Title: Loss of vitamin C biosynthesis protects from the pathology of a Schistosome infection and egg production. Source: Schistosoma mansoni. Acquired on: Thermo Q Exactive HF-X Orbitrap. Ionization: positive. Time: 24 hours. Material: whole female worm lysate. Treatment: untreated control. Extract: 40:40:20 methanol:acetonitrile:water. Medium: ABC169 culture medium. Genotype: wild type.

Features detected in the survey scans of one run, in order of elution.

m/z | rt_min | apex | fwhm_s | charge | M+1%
170.092 | 9.35 | 8.0e5 | 70 | - | -
219.005 | 9.35 | 4.5e5 | 10 | - | -
963.565 | 9.35 | 1.6e5 | 16 | - | -
74.060 | 9.35 | 1.2e5 | 13 | - | -
875.874 | 9.35 | 9.2e4 | 13 | - | -
72.081 | 9.35 | 9.1e4 | 23 | - | -
166.049 | 9.35 | 8.8e4 | 9 | - | -
365.104 | 9.35 | 8.4e4 | 16 | - | -
151.096 | 9.35 | 8.1e4 | 10 | - | -
483.013 | 9.35 | 8.1e4 | 14 | - | -
128.082 | 9.35 | 8.0e4 | 9 | - | -
267.107 | 9.35 | 7.6e4 | 17 | - | -
492.005 | 9.35 | 6.8e4 | 11 | - | -
90.039 | 9.35 | 5.4e4 | 8 | - | -
237.015 | 9.37 | 2.3e5 | 8 | - | -
105.074 | 9.37 | 6.8e4 | 14 | - | -
298.051 | 9.37 | 6.8e4 | 17 | - | -
347.334 | 9.37 | 6.2e4 | 7 | - | -
284.221 | 9.37 | 5.3e4 | 17 | - | -
449.075 | 9.39 | 2.0e5 | 21 | - | -
313.028 | 9.39 | 1.4e5 | 13 | - | -
117.102 | 9.39 | 6.2e4 | 16 | - | -
303.047 | 9.41 | 1.8e5 | 11 | - | -
158.922 | 9.41 | 1.8e5 | 29 | - | -
465.049 | 9.41 | 7.7e4 | 14 | - | -
116.094 | 9.41 | 7.6e4 | 40 | - | -
156.078 | 9.43 | 3.4e5 | 15 | - | -
142.948 | 9.43 | 2.8e5 | 23 | - | -
123.084 | 9.43 | 2.0e5 | 20 | - | -
370.072 | 9.43 | 2.0e5 | 24 | - | -
156.114 | 9.43 | 1.6e5 | 11 | - | -
965.465 | 9.43 | 1.2e5 | 14 | - | -
377.165 | 9.43 | 8.8e4 | 13 | - | -
164.930 | 9.43 | 8.7e4 | 13 | - | -
373.097 | 9.43 | 8.2e4 | 7 | - | -
419.187 | 9.43 | 7.8e4 | 11 | - | -
81.070 | 9.43 | 6.7e4 | 16 | - | -
298.096 | 9.43 | 4.9e4 | 8 | - | -
156.080 | 9.45 | 3.1e5 | 32 | - | -
602.237 | 9.45 | 1.0e5 | 10 | - | -
